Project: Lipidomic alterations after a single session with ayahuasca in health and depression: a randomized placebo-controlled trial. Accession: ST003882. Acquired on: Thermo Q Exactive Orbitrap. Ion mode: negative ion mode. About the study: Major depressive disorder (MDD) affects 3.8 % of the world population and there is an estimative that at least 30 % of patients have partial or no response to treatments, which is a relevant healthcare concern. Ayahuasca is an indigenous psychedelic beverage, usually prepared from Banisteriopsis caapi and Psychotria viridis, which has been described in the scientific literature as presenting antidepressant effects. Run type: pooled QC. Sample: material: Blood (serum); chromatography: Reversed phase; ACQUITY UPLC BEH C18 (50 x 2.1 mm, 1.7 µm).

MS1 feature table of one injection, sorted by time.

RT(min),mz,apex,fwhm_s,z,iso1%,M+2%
0.98,440.9492,1.1e5,24,-,-,-
0.98,195.0869,1.1e5,5,-,-,-
0.98,463.0123,1.1e5,38,-,-,-
0.98,287.0445,8.4e4,48,-,-,-
0.98,284.9906,8.2e4,27,-,-,-
0.98,111.0200,7.1e4,71,-,-,-
0.98,362.9815,6.2e4,4,-,-,-
0.99,141.0624,2.4e5,10,-,-,-
0.99,135.0313,1.3e5,4,-,-,-
0.99,169.1234,1.2e5,7,-,-,-
0.99,146.9828,1.1e5,12,-,-,-
0.99,208.9847,1.1e5,4,-,-,-
0.99,500.9159,1.0e5,22,-,-,-
0.99,467.1921,9.9e4,4,-,-,-
0.99,141.0279,7.2e4,15,-,-,-
0.99,277.1809,7.2e4,4,-,-,-
1.01,666.0592,1.0e5,4,-,-,-
1.01,345.0154,8.3e4,16,-,-,-
1.01,433.2082,6.8e4,3,-,-,-
1.02,181.0717,2.5e5,6,-,-,-
1.02,217.0482,1.8e5,7,-,-,-
1.02,254.9066,1.1e5,85,-,-,-
1.02,213.0558,9.9e4,4,-,-,-
1.02,219.0454,8.7e4,6,-,-,-
1.02,270.9263,7.3e4,64,-,-,-
1.02,375.2026,6.3e4,6,-,-,-
1.02,298.1564,6.2e4,8,-,-,-
1.03,474.8537,2.3e5,37,-,-,-
1.03,375.1807,1.6e5,5,-,-,-
1.03,136.0166,1.1e5,8,-,-,-
1.03,172.9651,8.7e4,29,-,-,-
1.03,168.0301,8.1e4,60,-,-,-
1.03,375.1662,8.1e4,40,-,-,-
1.03,239.0957,7.4e4,19,-,-,-
1.03,352.9288,7.1e4,32,-,-,-
1.04,421.1867,2.1e5,5,-,-,-
1.04,277.1081,1.6e5,5,-,-,-
1.04,309.1739,1.2e5,7,-,-,-
1.04,534.8203,1.2e5,9,-,-,-
1.04,182.9885,6.9e4,7,-,-,-
1.04,389.1815,6.9e4,9,-,-,-
1.04,244.0671,6.3e4,5,-,-,-
1.04,197.0821,6.3e4,9,-,-,-
1.05,297.1344,1.9e5,7,-,-,-
1.05,209.0043,1.8e5,36,-,-,-
1.05,514.3245,1.2e5,4,-,-,-
1.05,543.2841,8.2e4,20,-,-,-
1.05,146.9183,7.4e4,39,-,-,-
1.05,333.1109,6.5e4,3,-,-,-
1.07,112.0517,1.1e5,4,-,-,-
1.07,214.9685,7.3e4,7,-,-,-
1.07,116.0798,7.2e4,106,-,-,-
1.07,353.2002,6.7e4,7,-,-,-
1.07,445.2443,6.5e4,7,-,-,-
1.07,301.1292,6.3e4,9,-,-,-
1.08,477.2128,3.8e5,5,1,28,-
1.08,357.1554,1.0e5,4,-,-,-
1.08,396.1459,1.0e5,9,-,-,-
1.08,229.1080,7.6e4,53,-,-,-
1.08,231.0872,7.1e4,44,-,-,-
1.11,393.1716,9.7e4,9,-,-,-
1.11,125.9002,9.6e4,10,-,-,-
1.11,218.9634,8.7e4,7,-,-,-
1.11,294.9425,6.8e4,51,-,-,-
1.12,793.3807,4.1e5,5,1,49,17
1.12,769.3362,1.2e5,4,1,45,-
1.13,478.9338,1.7e5,28,-,-,-
1.13,796.3549,1.6e5,7,1,47,-
1.13,158.0611,8.7e4,5,-,-,-
1.13,257.1031,7.5e4,33,-,-,-
1.13,285.0856,7.4e4,6,-,-,-
1.14,467.3120,1.4e5,8,-,-,-
1.14,516.8640,6.4e4,21,-,-,-
1.14,343.1760,6.3e4,33,-,-,-
1.15,170.0434,7.8e4,8,-,-,-
1.15,537.3466,7.3e4,14,-,-,-
1.15,387.2024,6.5e4,61,-,-,-
1.17,212.0904,2.6e5,8,-,-,-
1.17,198.0748,1.2e5,9,-,-,-
1.17,246.0747,1.1e5,9,-,-,-
1.17,453.1688,1.0e5,4,-,-,-
1.18,140.9733,1.6e5,8,-,-,-
1.18,196.0591,1.1e5,5,-,-,-
1.18,406.9359,7.7e4,18,-,-,-
1.19,355.9778,4.1e5,52,-,-,-
1.19,116.0717,3.3e5,10,-,-,-
1.19,219.1057,2.2e5,4,-,-,-
1.19,114.0560,2.1e5,6,-,-,-
1.19,146.9598,1.4e5,16,-,-,-
1.19,172.1061,7.7e4,41,-,-,-
1.20,141.0112,3.8e5,19,-,-,-
1.20,274.8790,7.3e4,7,-,-,-
1.22,113.0609,9.4e4,69,-,-,-
1.22,407.1868,6.8e4,12,-,-,-
1.22,197.1548,6.8e4,16,-,-,-
1.23,410.1620,1.0e5,8,-,-,-
1.23,300.0094,9.3e4,42,-,-,-
1.23,818.5840,7.0e4,41,-,-,-
1.24,445.1866,1.8e5,4,-,-,-
1.24,385.9703,1.0e5,54,-,-,-
1.24,219.0072,8.0e4,36,-,-,-
1.24,125.8999,7.7e4,6,-,-,-
1.25,719.3437,2.6e5,5,1,57,-
1.25,722.3188,1.5e5,5,1,40,-
1.25,227.0648,1.0e5,10,-,-,-
1.25,189.0129,7.2e4,12,-,-,-
1.27,695.2991,1.0e5,3,-,-,-
1.27,436.8580,7.8e4,22,-,-,-
1.27,516.8092,6.9e4,14,-,-,-
1.28,230.0392,1.8e5,12,-,-,-
1.28,197.1183,6.4e4,53,-,-,-
1.29,203.0214,6.9e4,16,-,-,-
1.30,758.0469,1.3e5,6,-,-,-
1.30,146.9610,1.0e5,4,-,-,-
1.30,172.9653,8.8e4,23,-,-,-
1.30,736.1379,7.8e4,5,-,-,-
1.31,214.9686,8.4e4,20,-,-,-
1.31,456.8430,6.3e4,11,-,-,-
1.33,475.8535,7.6e4,37,-,-,-
1.33,301.1656,7.2e4,20,-,-,-
1.33,319.2277,6.3e4,5,-,-,-
1.34,125.8997,7.2e4,5,-,-,-
1.34,213.0768,6.5e4,11,-,-,-
1.34,345.1553,6.5e4,19,-,-,-
1.34,276.9684,6.4e4,39,-,-,-
1.34,118.0510,6.4e4,10,-,-,-
1.36,144.0277,1.9e5,42,-,-,-
1.36,352.9379,1.4e5,19,-,-,-
1.36,340.2031,1.2e5,10,-,-,-
1.36,512.8636,6.6e4,19,-,-,-
1.38,146.9598,1.4e5,16,-,-,-
1.38,162.9399,9.9e4,17,-,-,-
1.39,330.9016,2.2e5,13,-,-,-
1.39,270.9351,2.0e5,19,-,-,-
1.39,434.8864,7.4e4,30,-,-,-
1.39,357.1918,6.8e4,55,-,-,-
1.40,238.9939,1.7e5,15,-,-,-
1.40,412.9047,1.6e5,19,-,-,-
1.40,430.8606,1.5e5,12,-,-,-
1.40,142.9751,1.4e5,14,-,-,-
1.40,402.9998,1.2e5,13,-,-,-
1.40,125.9001,7.3e4,7,-,-,-
1.40,494.9077,7.2e4,25,-,-,-
1.41,434.9410,6.8e4,10,-,-,-
1.41,290.1691,6.3e4,10,-,-,-
1.43,374.9198,8.5e4,30,-,-,-
1.43,445.2435,7.3e4,19,-,-,-
1.43,398.9275,7.2e4,21,-,-,-
1.43,203.0285,6.4e4,17,-,-,-
1.44,408.8791,9.1e4,18,-,-,-
1.48,141.0626,1.4e5,12,-,-,-
1.48,213.1133,7.7e4,22,-,-,-
1.49,140.9733,1.5e5,10,-,-,-
1.49,209.0671,7.0e4,47,-,-,-
1.50,389.1820,6.8e4,5,-,-,-
1.50,139.0231,6.5e4,45,-,-,-
1.51,127.0765,7.0e4,25,-,-,-
1.54,431.1837,3.2e5,4,-,-,-
1.54,499.1712,2.7e5,4,-,-,-
1.54,245.1029,6.7e4,22,-,-,-
1.55,355.1676,7.9e4,4,-,-,-
1.55,465.1048,7.3e4,4,-,-,-
1.55,450.8349,6.8e4,7,-,-,-
1.56,374.9486,7.4e4,8,-,-,-
1.56,350.8505,6.7e4,4,-,-,-
1.58,293.1247,2.4e5,5,-,-,-
1.58,225.1860,1.8e5,7,-,-,-
1.58,225.1496,8.0e4,66,-,-,-
1.58,431.2284,7.4e4,62,-,-,-
1.58,274.8793,7.1e4,34,-,-,-
1.58,375.1660,6.9e4,11,-,-,-
1.59,452.8724,7.4e4,23,-,-,-
1.59,456.8432,6.3e4,25,-,-,-
1.60,141.0112,3.7e5,15,-,-,-
1.61,146.9599,1.3e5,18,-,-,-
1.61,494.8280,8.3e4,25,-,-,-
1.61,139.0071,7.6e4,13,-,-,-
1.62,140.9737,1.1e5,8,-,-,-
1.64,172.9654,9.4e4,27,-,-,-
1.64,442.8665,7.3e4,24,-,-,-
1.64,117.0194,7.1e4,20,-,-,-
1.64,225.1131,6.5e4,99,-,-,-
1.65,125.9000,9.1e4,16,-,-,-
1.65,436.8580,7.2e4,22,-,-,-
1.66,131.0614,8.1e4,34,-,-,-
1.67,295.9201,1.2e5,19,-,-,-
1.67,251.1483,9.0e4,8,-,-,-
1.67,255.1239,6.4e4,13,-,-,-
1.69,376.8911,1.4e5,15,-,-,-
1.70,141.0106,3.6e5,19,-,-,-
1.70,144.0276,1.5e5,4,-,-,-
1.70,448.8461,6.6e4,24,-,-,-
1.71,311.9015,3.0e5,53,-,-,-
1.71,365.8887,9.5e4,16,-,-,-
1.71,116.9286,7.8e4,67,-,-,-
1.72,334.8964,1.8e5,47,-,-,-
1.72,183.0046,7.8e4,33,-,-,-
1.72,270.8985,7.8e4,15,-,-,-
1.74,373.8975,1.5e5,26,-,-,-
1.74,546.2590,1.4e5,29,1,43,-
1.74,225.1497,7.1e4,5,-,-,-
1.74,415.2337,6.6e4,10,-,-,-
1.75,278.0005,2.6e5,65,-,-,-
1.75,364.9284,7.8e4,37,-,-,-
1.76,294.8882,2.2e5,53,-,-,-
1.76,393.9044,1.5e5,50,-,-,-
1.77,144.0276,1.3e5,3,-,-,-
1.77,356.9762,1.1e5,15,-,-,-
1.77,130.9922,9.0e4,22,-,-,-
1.77,283.1916,6.4e4,41,-,-,-
1.79,371.8682,1.5e5,22,-,-,-
1.79,236.9530,9.6e4,10,-,-,-
1.79,127.0765,6.3e4,65,-,-,-
1.80,442.2653,7.5e4,36,-,-,-
1.81,376.9436,6.8e4,26,-,-,-
1.81,451.8748,6.4e4,28,-,-,-
1.82,336.8936,7.1e4,48,-,-,-
1.84,469.2839,2.3e5,53,-,-,-
1.84,433.9552,1.6e5,4,-,-,-
1.84,435.8608,1.2e5,65,-,-,-
1.84,237.9503,8.3e4,4,-,-,-
1.84,167.0713,7.6e4,21,-,-,-
1.84,412.8737,6.4e4,25,-,-,-
1.85,512.8385,1.2e5,11,-,-,-
1.85,225.1496,6.5e4,5,-,-,-
1.87,172.9500,9.3e4,46,-,-,-
1.87,475.8535,8.0e4,46,-,-,-
1.88,255.9602,2.2e5,20,-,-,-
1.88,194.9398,1.9e5,18,-,-,-
1.88,147.9629,1.9e5,82,-,-,-
1.88,256.9579,1.6e5,11,-,-,-
1.88,284.9905,7.5e4,15,-,-,-
1.88,239.0953,7.1e4,15,-,-,-
1.88,123.0564,6.9e4,19,-,-,-
1.90,320.9969,4.0e5,7,-,-,-
1.90,197.9631,2.7e5,9,-,-,-
1.90,230.0281,1.6e5,9,-,-,-
1.90,168.0026,1.3e5,4,-,-,-
1.90,364.9509,1.2e5,4,-,-,-
1.90,300.0093,1.1e5,10,-,-,-
1.90,198.9755,9.2e4,5,-,-,-
1.90,155.0324,8.6e4,4,-,-,-
1.90,582.9730,7.7e4,4,-,-,-
1.90,249.1496,7.3e4,24,-,-,-
1.90,444.9843,7.2e4,4,-,-,-
1.90,122.0248,7.1e4,38,-,-,-
1.91,200.9451,4.2e5,7,-,-,-
1.91,345.0154,4.1e5,4,-,-,-
1.91,403.0000,3.5e5,5,-,-,-
1.91,118.9695,2.6e5,9,-,-,-
1.91,455.0135,2.0e5,4,-,-,-
1.91,362.9816,1.8e5,4,-,-,-
1.91,463.0124,1.8e5,5,-,-,-
1.91,127.9965,1.6e5,7,-,-,-
1.91,485.0029,1.5e5,4,-,-,-
1.91,174.0020,1.4e5,5,-,-,-
1.91,582.9184,1.4e5,4,-,-,-
1.91,280.9791,1.3e5,4,-,-,-
1.91,301.2174,1.3e5,6,-,-,-
1.91,358.8914,1.3e5,6,-,-,-
1.91,578.8928,1.2e5,6,-,-,-
1.91,604.9549,1.1e5,4,-,-,-
1.91,537.0169,1.0e5,3,-,-,-
1.91,374.9199,8.7e4,8,-,-,-
1.91,194.9886,8.5e4,6,-,-,-
1.91,440.8947,7.8e4,4,-,-,-
1.91,371.1702,7.6e4,24,-,-,-
1.91,139.0766,7.4e4,18,-,-,-
1.91,616.8228,7.3e4,11,-,-,-
1.91,404.8969,6.3e4,4,-,-,-
1.92,478.9337,3.9e5,6,1,24,-
1.92,500.9158,3.5e5,5,-,-,-
1.92,522.9517,2.6e5,4,-,-,-
1.92,496.8900,2.4e5,7,-,-,-
1.92,263.0125,2.3e5,5,-,-,-
1.92,144.0277,2.2e5,9,-,-,-
1.92,282.9480,2.0e5,5,-,-,-
1.92,500.9700,1.8e5,5,-,-,-
1.92,556.8565,1.7e5,8,1,38,-
1.92,427.0185,1.7e5,4,-,-,-
1.92,545.0149,9.5e4,4,-,-,-
1.92,404.9512,7.7e4,4,-,-,-
1.92,176.9837,7.7e4,15,-,-,-
1.92,337.2360,7.2e4,10,-,-,-
1.92,213.0769,6.2e4,41,-,-,-
1.93,148.9701,2.7e5,277,-,-,-
1.93,181.0094,1.8e5,7,-,-,-
1.93,396.8762,1.4e5,17,-,-,-
1.93,327.0004,1.1e5,7,-,-,-
1.93,638.8600,8.8e4,5,-,-,-
1.95,141.0611,4.2e5,11,-,-,-
1.95,474.9079,8.7e4,19,-,-,-
1.95,537.3461,7.8e4,11,-,-,-
1.95,143.0236,7.0e4,16,-,-,-
1.95,313.1296,6.9e4,4,-,-,-
1.95,547.3105,6.4e4,6,-,-,-
1.96,172.9652,8.3e4,5,-,-,-
1.96,343.1760,6.8e4,46,-,-,-
1.97,240.9454,1.1e5,78,-,-,-
1.97,239.2017,7.1e4,7,-,-,-
1.97,410.1618,6.8e4,7,-,-,-
1.98,231.1753,6.4e4,3,-,-,-
2.01,172.9510,8.4e4,9,-,-,-
2.01,396.1461,6.7e4,73,-,-,-
2.02,146.9598,1.4e5,13,-,-,-
2.02,147.9702,7.2e4,52,-,-,-
2.03,136.0166,6.7e4,34,-,-,-
2.04,271.1189,9.7e4,33,-,-,-
2.04,247.1702,7.8e4,4,-,-,-
2.04,456.8429,6.4e4,8,-,-,-
2.04,333.1557,6.2e4,4,-,-,-
2.06,278.2207,1.2e5,7,-,-,-
2.08,111.0200,7.4e4,47,-,-,-
2.08,375.1661,6.3e4,27,-,-,-
2.09,214.9685,6.8e4,78,-,-,-
2.11,172.9656,9.1e4,57,-,-,-
2.11,401.2179,8.3e4,81,-,-,-
2.11,285.1344,6.2e4,9,-,-,-
2.14,494.8279,1.1e5,70,-,-,-
2.14,654.8080,1.0e5,70,-,-,-
2.14,290.8836,6.5e4,19,-,-,-
2.17,309.2048,1.4e5,7,-,-,-
2.18,323.1894,7.2e4,5,-,-,-
2.19,431.8351,7.8e4,67,-,-,-
2.19,229.0447,7.4e4,50,-,-,-
2.20,329.1605,9.2e4,139,-,-,-
2.24,187.0612,6.6e4,10,-,-,-
2.27,253.1443,6.6e4,124,-,-,-
2.29,330.9017,1.3e5,32,-,-,-
2.29,142.9751,7.0e4,37,-,-,-
2.29,456.8429,6.7e4,12,-,-,-
2.30,408.8791,8.1e4,16,-,-,-
2.31,146.9603,1.3e5,26,-,-,-
2.33,330.9559,1.3e5,88,-,-,-
2.34,172.1061,6.5e4,50,-,-,-
2.34,493.3384,6.3e4,44,-,-,-
2.35,394.9026,6.6e4,64,-,-,-
2.35,215.1652,6.3e4,29,-,-,-
2.36,430.8608,6.9e4,44,-,-,-
2.38,141.0605,1.4e5,7,-,-,-
2.38,175.0975,7.9e4,37,-,-,-
2.38,371.1702,6.4e4,34,-,-,-
2.39,172.9499,9.1e4,16,-,-,-
2.39,131.0614,8.8e4,39,-,-,-
2.40,294.9427,8.8e4,60,-,-,-
2.41,267.2330,7.0e4,32,-,-,-
2.41,275.9713,6.4e4,43,-,-,-
2.44,301.1293,6.5e4,17,-,-,-
2.45,335.2205,9.0e4,7,-,-,-
2.47,392.8509,7.4e4,75,-,-,-
2.50,146.9609,1.2e5,9,-,-,-
2.50,519.2798,6.3e4,9,-,-,-
2.51,146.9601,1.3e5,27,-,-,-
2.51,334.9927,9.1e4,79,-,-,-
2.52,259.1187,7.5e4,81,-,-,-
2.56,129.0194,9.5e4,67,-,-,-
2.60,169.9360,6.7e4,16,-,-,-
2.60,313.8987,6.7e4,19,-,-,-
2.61,300.9120,9.2e4,107,-,-,-
2.61,113.0244,6.2e4,40,-,-,-
2.62,141.0619,1.4e5,5,-,-,-
2.64,328.9589,2.6e5,209,1,18,-
2.64,343.1761,7.6e4,42,-,-,-
2.64,131.0350,7.3e4,84,-,-,-
2.64,458.0102,6.2e4,12,-,-,-
2.66,430.8355,1.9e5,82,-,-,-
2.66,140.9721,1.3e5,19,-,-,-
2.66,573.8047,7.2e4,44,-,-,-
2.66,122.0248,6.6e4,39,-,-,-
2.66,123.0564,6.3e4,76,-,-,-
2.66,327.2539,6.2e4,14,-,-,-
2.67,357.1919,7.3e4,36,-,-,-
2.68,141.0113,2.6e5,20,-,-,-
2.68,172.9500,8.5e4,67,-,-,-
2.68,153.0921,8.0e4,67,-,-,-
2.70,149.0607,6.6e4,49,-,-,-
2.71,274.8795,8.7e4,29,-,-,-
2.71,255.1238,6.9e4,87,-,-,-
2.72,293.9455,1.0e5,61,-,-,-
2.72,172.9514,7.7e4,35,-,-,-
2.75,205.1597,4.0e5,6,1,15,-
2.76,435.8608,1.4e5,74,-,-,-
2.76,509.8123,6.8e4,38,-,-,-
2.77,146.9600,1.2e5,16,-,-,-
2.77,301.0775,6.8e4,47,-,-,-
2.78,474.9080,6.3e4,38,-,-,-
2.81,140.9735,9.5e4,6,-,-,-
2.81,410.1619,7.5e4,31,-,-,-
2.81,116.9286,6.5e4,13,-,-,-
2.82,294.8882,2.7e5,87,-,-,-
2.82,212.9283,6.4e4,11,-,-,-
2.82,197.1184,6.3e4,6,-,-,-
2.83,367.8856,6.5e4,23,-,-,-
2.85,375.8939,1.9e5,90,-,-,-
2.86,508.8126,1.4e5,47,-,-,-
2.87,312.8988,2.9e5,144,-,-,-
2.87,572.8053,1.4e5,75,-,-,-
2.87,550.7686,6.6e4,34,-,-,-
2.88,283.1916,7.3e4,56,-,-,-
2.88,628.7461,6.7e4,45,-,-,-
